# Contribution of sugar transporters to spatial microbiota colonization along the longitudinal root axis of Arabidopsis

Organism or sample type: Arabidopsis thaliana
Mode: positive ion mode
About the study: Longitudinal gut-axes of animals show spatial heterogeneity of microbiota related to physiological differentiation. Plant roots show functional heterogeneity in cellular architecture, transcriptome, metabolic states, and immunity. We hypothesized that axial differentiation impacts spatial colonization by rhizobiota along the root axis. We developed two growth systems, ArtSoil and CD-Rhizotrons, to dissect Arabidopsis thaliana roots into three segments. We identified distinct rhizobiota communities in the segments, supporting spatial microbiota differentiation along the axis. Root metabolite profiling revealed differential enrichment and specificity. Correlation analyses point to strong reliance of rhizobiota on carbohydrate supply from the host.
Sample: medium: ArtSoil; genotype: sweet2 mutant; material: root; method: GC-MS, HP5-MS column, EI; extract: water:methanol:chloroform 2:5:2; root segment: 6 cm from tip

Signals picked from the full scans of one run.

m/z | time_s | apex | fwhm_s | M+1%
257.0 | 1014 | 2.4e3 | 2 | -
169.1 | 1014 | 1.6e3 | 2 | -
314.3 | 1014 | 1.3e4 | 2 | 31
160.1 | 1014 | 2.4e3 | 2 | -
130.0 | 1014 | 2.3e3 | 6 | -
262.1 | 1015 | 1.8e3 | 2 | -
337.2 | 1015 | 2.6e3 | 1 | -
108.1 | 1015 | 5.8e3 | 2 | -
80.0 | 1015 | 4.7e3 | 2 | -
107.1 | 1015 | 4.3e3 | 2 | -
135.1 | 1015 | 4.0e3 | 2 | -
94.0 | 1015 | 3.9e3 | 2 | -
122.1 | 1015 | 2.8e3 | 2 | -
119.0 | 1015 | 2.7e3 | 4 | -
116.0 | 1015 | 1.8e3 | 6 | -
95.1 | 1015 | 7.8e3 | 2 | -
93.0 | 1015 | 6.3e3 | 2 | -
91.0 | 1015 | 4.4e3 | 2 | -
335.2 | 1015 | 4.3e3 | 1 | 35
121.1 | 1015 | 3.9e3 | 2 | -
105.0 | 1015 | 2.9e3 | 3 | -
136.0 | 1015 | 2.4e3 | 2 | -
173.1 | 1015 | 2.0e3 | 2 | -
163.0 | 1015 | 1.7e3 | 2 | -
218.1 | 1015 | 2.5e3 | 5 | -
299.0 | 1015 | 2.3e3 | 2 | 30
101.0 | 1016 | 3.0e3 | 3 | -
357.1 | 1016 | 2.2e3 | 2 | 33
339.2 | 1016 | 8.3e3 | 2 | 35
337.2 | 1018 | 1.7e3 | 2 | -
202.0 | 1018 | 1.6e3 | 2 | -
217.1 | 1018 | 7.2e3 | 2 | -
221.0 | 1018 | 1.7e3 | 5 | -
364.1 | 1018 | 2.8e3 | 2 | -
262.1 | 1018 | 2.6e3 | 2 | -
189.0 | 1018 | 2.3e3 | 2 | -
305.1 | 1018 | 2.1e3 | 2 | -
393.1 | 1018 | 2.0e3 | 2 | -
394.2 | 1018 | 1.9e3 | 2 | -
372.2 | 1020 | 4.7e3 | 2 | 37
171.0 | 1020 | 2.0e3 | 3 | -
94.0 | 1023 | 1.6e3 | 2 | -
224.1 | 1023 | 2.0e3 | 2 | -
84.0 | 1023 | 1.3e4 | 2 | -
72.1 | 1023 | 1.3e4 | 2 | -
99.1 | 1023 | 1.1e4 | 2 | -
89.1 | 1023 | 1.1e4 | 2 | -
70.1 | 1023 | 1.0e4 | 2 | -
125.1 | 1023 | 6.6e3 | 2 | -
121.1 | 1023 | 6.4e3 | 2 | 17
213.1 | 1023 | 5.4e3 | 2 | -
82.1 | 1023 | 5.3e3 | 2 | -
101.0 | 1023 | 5.0e3 | 2 | -
123.1 | 1023 | 4.9e3 | 2 | -
91.0 | 1023 | 4.4e3 | 2 | -
86.0 | 1023 | 3.8e3 | 2 | -
113.0 | 1023 | 3.3e3 | 4 | -
168.1 | 1023 | 3.0e3 | 2 | -
167.1 | 1023 | 3.0e3 | 2 | -
163.1 | 1023 | 2.4e3 | 1 | 19
88.0 | 1023 | 2.2e3 | 2 | -
90.0 | 1023 | 1.8e3 | 2 | -
124.1 | 1023 | 1.8e3 | 2 | -
175.0 | 1023 | 1.7e3 | 6 | -
114.1 | 1023 | 1.5e3 | 2 | -
85.1 | 1023 | 1.3e4 | 2 | -
271.2 | 1023 | 1.3e4 | 2 | 28
109.1 | 1023 | 1.2e4 | 2 | -
241.1 | 1023 | 1.2e4 | 2 | -
215.1 | 1023 | 1.2e4 | 2 | 24
105.0 | 1023 | 1.2e4 | 2 | 14
61.0 | 1023 | 1.1e4 | 2 | 10
188.1 | 1023 | 1.0e4 | 2 | -
327.2 | 1023 | 9.8e3 | 2 | 27
112.1 | 1023 | 8.7e3 | 2 | -
135.1 | 1023 | 8.2e3 | 2 | 17
311.2 | 1023 | 7.7e3 | 1 | 33
173.1 | 1023 | 7.5e3 | 2 | -
93.0 | 1023 | 6.9e3 | 2 | -
229.1 | 1023 | 6.7e3 | 2 | -
199.1 | 1023 | 6.6e3 | 2 | 24
157.1 | 1023 | 6.4e3 | 2 | -
154.1 | 1023 | 6.2e3 | 2 | -
285.2 | 1023 | 6.0e3 | 2 | -
96.1 | 1023 | 6.0e3 | 2 | -
283.1 | 1023 | 5.9e3 | 2 | 27
174.1 | 1023 | 5.7e3 | 2 | -
355.3 | 1023 | 5.6e3 | 2 | -
223.2 | 1023 | 5.6e3 | 2 | -
107.1 | 1023 | 5.6e3 | 2 | -
115.0 | 1023 | 5.4e3 | 2 | -
68.1 | 1023 | 4.8e3 | 2 | -
269.2 | 1023 | 4.4e3 | 2 | -
210.1 | 1023 | 4.0e3 | 2 | -
126.1 | 1023 | 4.0e3 | 2 | -
189.0 | 1023 | 3.6e3 | 2 | -
139.1 | 1023 | 2.9e3 | 2 | -
110.1 | 1023 | 2.8e3 | 2 | -
237.1 | 1023 | 2.3e3 | 2 | -
140.1 | 1023 | 2.2e3 | 2 | -
286.1 | 1023 | 2.1e3 | 2 | -
325.2 | 1023 | 1.9e3 | 2 | 28
267.1 | 1023 | 1.7e3 | 2 | -
339.2 | 1024 | 3.8e3 | 2 | -
87.0 | 1024 | 3.6e3 | 2 | -
153.0 | 1024 | 2.8e3 | 2 | -
266.2 | 1024 | 1.8e3 | 2 | -
158.0 | 1024 | 1.6e3 | 2 | -
291.0 | 1025 | 1.8e3 | 3 | -
205.1 | 1025 | 2.9e3 | 2 | -
333.1 | 1025 | 2.0e3 | 3 | 31
398.1 | 1026 | 1.1e4 | 2 | 31
217.1 | 1026 | 1.0e4 | 3 | -
344.1 | 1026 | 9.1e3 | 2 | -
225.0 | 1026 | 5.2e3 | 2 | -
394.1 | 1026 | 4.7e3 | 2 | 43
387.1 | 1026 | 4.5e3 | 2 | 42
169.0 | 1026 | 4.5e3 | 2 | -
308.0 | 1026 | 4.0e3 | 2 | 29
432.2 | 1026 | 3.8e3 | 2 | -
306.1 | 1026 | 3.1e3 | 2 | -
367.1 | 1026 | 2.6e3 | 2 | 29
226.0 | 1026 | 2.4e3 | 3 | -
332.1 | 1026 | 2.0e3 | 2 | -
151.0 | 1026 | 1.6e3 | 5 | -
422.1 | 1026 | 1.2e4 | 2 | 34
255.1 | 1026 | 1.1e4 | 2 | 26
587.3 | 1026 | 9.5e3 | 2 | 47
369.1 | 1026 | 9.1e3 | 2 | -
270.1 | 1026 | 8.5e3 | 2 | -
204.1 | 1026 | 7.8e3 | 3 | -
318.1 | 1026 | 7.7e3 | 2 | -
239.0 | 1026 | 7.6e3 | 2 | -
230.1 | 1026 | 7.2e3 | 3 | -
345.1 | 1026 | 6.4e3 | 2 | -
305.1 | 1026 | 6.3e3 | 2 | -
370.1 | 1026 | 5.0e3 | 2 | -
407.1 | 1026 | 5.0e3 | 2 | 31
181.0 | 1026 | 4.3e3 | 2 | -
433.2 | 1026 | 4.1e3 | 2 | 42
497.2 | 1026 | 4.1e3 | 2 | 36
142.0 | 1026 | 3.3e3 | 3 | -
319.1 | 1026 | 3.2e3 | 2 | -
389.1 | 1026 | 3.0e3 | 2 | 30
383.1 | 1026 | 2.6e3 | 2 | 36
331.1 | 1026 | 2.4e3 | 4 | -
221.0 | 1026 | 2.3e3 | 4 | -
240.0 | 1026 | 2.3e3 | 2 | -
371.1 | 1026 | 2.2e3 | 2 | -
374.0 | 1026 | 1.9e3 | 2 | -
254.0 | 1026 | 1.8e3 | 4 | -
373.1 | 1026 | 4.3e3 | 2 | -
231.0 | 1026 | 2.4e3 | 5 | -
190.1 | 1026 | 2.4e3 | 2 | -
197.0 | 1026 | 2.0e3 | 4 | -
280.0 | 1026 | 1.9e3 | 2 | -
469.1 | 1026 | 1.8e3 | 2 | -
381.0 | 1026 | 1.7e3 | 2 | -
409.0 | 1026 | 1.6e3 | 2 | 34
253.0 | 1027 | 2.6e3 | 3 | -
183.1 | 1027 | 1.4e4 | 2 | 23
128.1 | 1027 | 1.4e4 | 2 | -
155.0 | 1027 | 4.8e3 | 4 | -
210.0 | 1027 | 4.6e3 | 2 | -
157.0 | 1027 | 4.5e3 | 2 | -
259.1 | 1027 | 4.0e3 | 2 | -
426.2 | 1027 | 3.2e3 | 2 | -
139.0 | 1027 | 2.6e3 | 2 | -
141.0 | 1027 | 2.3e3 | 3 | -
158.0 | 1027 | 2.2e3 | 2 | -
195.0 | 1027 | 2.1e3 | 4 | -
232.0 | 1027 | 2.0e3 | 2 | -
172.0 | 1027 | 2.0e3 | 2 | -
174.0 | 1027 | 1.6e3 | 2 | -
325.1 | 1027 | 1.4e4 | 1 | -
100.0 | 1027 | 7.9e3 | 1 | -
115.0 | 1027 | 5.9e3 | 2 | -
218.1 | 1027 | 5.6e3 | 4 | -
326.1 | 1027 | 5.2e3 | 1 | -
516.3 | 1027 | 4.3e3 | 2 | 43
297.1 | 1027 | 4.1e3 | 2 | -
324.1 | 1027 | 4.0e3 | 2 | -
216.1 | 1027 | 3.9e3 | 2 | -
274.1 | 1027 | 3.8e3 | 2 | 28
154.0 | 1027 | 3.4e3 | 2 | -
488.2 | 1027 | 3.2e3 | 2 | 49
188.0 | 1027 | 2.7e3 | 2 | -
346.1 | 1027 | 2.6e3 | 3 | -
114.0 | 1027 | 2.5e3 | 2 | -
102.0 | 1027 | 2.2e3 | 3 | -
531.2 | 1027 | 2.1e3 | 2 | 42
140.0 | 1027 | 1.8e3 | 2 | -
219.0 | 1027 | 1.8e3 | 8 | -
347.1 | 1027 | 1.7e3 | 3 | -
182.0 | 1027 | 1.7e3 | 3 | -
260.0 | 1027 | 1.6e3 | 2 | -
258.0 | 1028 | 2.4e3 | 3 | -
179.0 | 1028 | 2.4e3 | 2 | -
103.0 | 1032 | 9.8e3 | 2 | 15
394.2 | 1032 | 2.8e3 | 2 | -
